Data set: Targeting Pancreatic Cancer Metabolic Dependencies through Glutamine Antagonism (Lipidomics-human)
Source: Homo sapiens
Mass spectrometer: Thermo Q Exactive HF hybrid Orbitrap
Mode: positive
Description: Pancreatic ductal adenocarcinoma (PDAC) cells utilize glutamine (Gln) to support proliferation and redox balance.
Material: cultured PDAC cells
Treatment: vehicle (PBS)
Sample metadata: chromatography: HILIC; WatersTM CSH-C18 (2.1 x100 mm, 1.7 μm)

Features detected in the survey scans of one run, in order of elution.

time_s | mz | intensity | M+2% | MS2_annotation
737 | 112.0509 | 2.0e5 | - |
741 | 123.0406 | 2.6e6 | - |
741 | 399.1437 | 3.4e5 | 4 |
742 | 162.9844 | 8.6e5 | - |
742 | 121.9582 | 4.0e5 | - |
750 | 124.0414 | 3.2e5 | - |
760 | 125.0381 | 3.6e5 | - |
762 | 123.9550 | 2.1e5 | - |
764 | 166.9802 | 3.0e5 | - |
766 | 197.0085 | 2.0e5 | - |
766 | 82.0145 | 1.8e5 | - |
767 | 171.9594 | 2.5e5 | - |
770 | 106.0867 | 2.1e5 | - |
776 | 335.0733 | 5.8e5 | 1 |
797 | 164.9814 | 4.7e5 | - |
799 | 223.0746 | 6.9e5 | 2 |
803 | 405.0087 | 3.3e5 | - |
804 | 234.0769 | 8.8e5 | 2 |
804 | 129.1388 | 6.5e5 | - |
804 | 146.1652 | 2.7e5 | - |
806 | 203.0526 | 3.6e6 | 1 |
806 | 260.0439 | 6.2e5 | - |
806 | 204.2263 | 4.2e5 | - |
806 | 244.0665 | 3.4e5 | 7 |
806 | 215.2230 | 2.5e5 | - |
806 | 244.0789 | 1.9e5 | - |
807 | 301.0702 | 1.9e5 | - |
815 | 197.0597 | 2.9e5 | - |
829 | 375.1141 | 5.6e5 | 2 |
830 | 305.0976 | 4.8e5 | - |
830 | 148.0604 | 3.6e5 | - |
834 | 164.0669 | 9.3e5 | - |
845 | 171.9594 | 3.2e5 | - |
847 | 197.0084 | 2.4e5 | - |
847 | 155.9819 | 2.2e5 | - |
847 | 130.9330 | 2.1e5 | - |
861 | 242.6418 | 1.0e6 | - |
866 | 613.1582 | 3.2e5 | 6 |
868 | 307.0829 | 1.1e6 | - |
878 | 74.0971 | 5.5e6 | - |
878 | 75.1005 | 2.8e5 | - |
889 | 308.0906 | 1.0e6 | 2 |
890 | 104.1074 | 3.5e6 | - |
890 | 218.9745 | 6.5e5 | 3 |
891 | 260.0009 | 3.2e5 | - |
891 | 202.9970 | 2.0e5 | 8 |
920 | 265.1115 | 2.7e5 | 4 |
938 | 139.0179 | 3.1e6 | 1 |
984 | 203.1503 | 5.5e5 | - |
1028 | 322.0765 | 8.5e5 | 1 |
1028 | 189.1598 | 2.7e5 | - |
1050 | 197.0084 | 2.6e5 | - |
1068 | 100.1126 | 9.3e5 | - |
1090 | 171.9594 | 4.1e5 | - |
1107 | 246.1811 | 1.1e6 | - | C11H24N3O3+
1118 | 137.0710 | 3.1e5 | - |
1140 | 141.0509 | 4.2e5 | - |
1161 | 84.0814 | 3.2e5 | - |
1162 | 147.1128 | 8.4e5 | - |
1162 | 130.0864 | 5.8e5 | - |
1165 | 137.1035 | 3.4e5 | - |
1165 | 90.0952 | 2.3e5 | - |
1167 | 155.1270 | 5.6e5 | - |
1225 | 97.9918 | 2.5e6 | - |
1225 | 175.1189 | 1.7e6 | - | Arginine, C6H14N4O2 [M+H]+
1225 | 184.1241 | 2.3e5 | - |
1226 | 185.1272 | 5.8e6 | - |
1230 | 82.0145 | 2.3e5 | - |
1257 | 130.9330 | 3.3e5 | - |
1258 | 155.9819 | 2.8e5 | - |
1298 | 188.1757 | 9.1e5 | - |
1355 | 157.1700 | 3.1e5 | - |
1366 | 116.0022 | 1.8e5 | - |
1432 | 143.0396 | 3.8e5 | - |
1474 | 122.0065 | 2.0e5 | - |
1476 | 128.9794 | 1.9e5 | - |
1477 | 128.9800 | 3.8e5 | - |
1477 | 137.9838 | 3.8e5 | - |
1481 | 128.9800 | 7.2e5 | - |
1483 | 120.9724 | 2.2e5 | - |
1486 | 128.9803 | 9.0e5 | - |
1488 | 268.8928 | 9.2e5 | - |
1488 | 234.0768 | 7.1e5 | 4 |
1488 | 464.8816 | 2.8e5 | - |
1488 | 226.9362 | 2.6e5 | 15 |
1488 | 166.9749 | 2.3e5 | - |
1488 | 508.8454 | 2.0e5 | - |
1490 | 234.9175 | 1.7e7 | 1 |
1490 | 274.9098 | 1.3e7 | 1 |
1490 | 168.9458 | 7.6e6 | 1 |
1490 | 340.8815 | 5.6e6 | 1 |
1490 | 380.8738 | 2.9e6 | 2 |
1490 | 208.9382 | 2.3e6 | - |
1490 | 202.9213 | 1.9e6 | - |
1490 | 318.8995 | 1.4e6 | - |
1490 | 446.8452 | 1.2e6 | 3 |
1490 | 314.9020 | 1.1e6 | - |
1490 | 402.8815 | 8.6e5 | - |
1490 | 486.8375 | 7.2e5 | - |
1490 | 424.8631 | 6.5e5 | - |
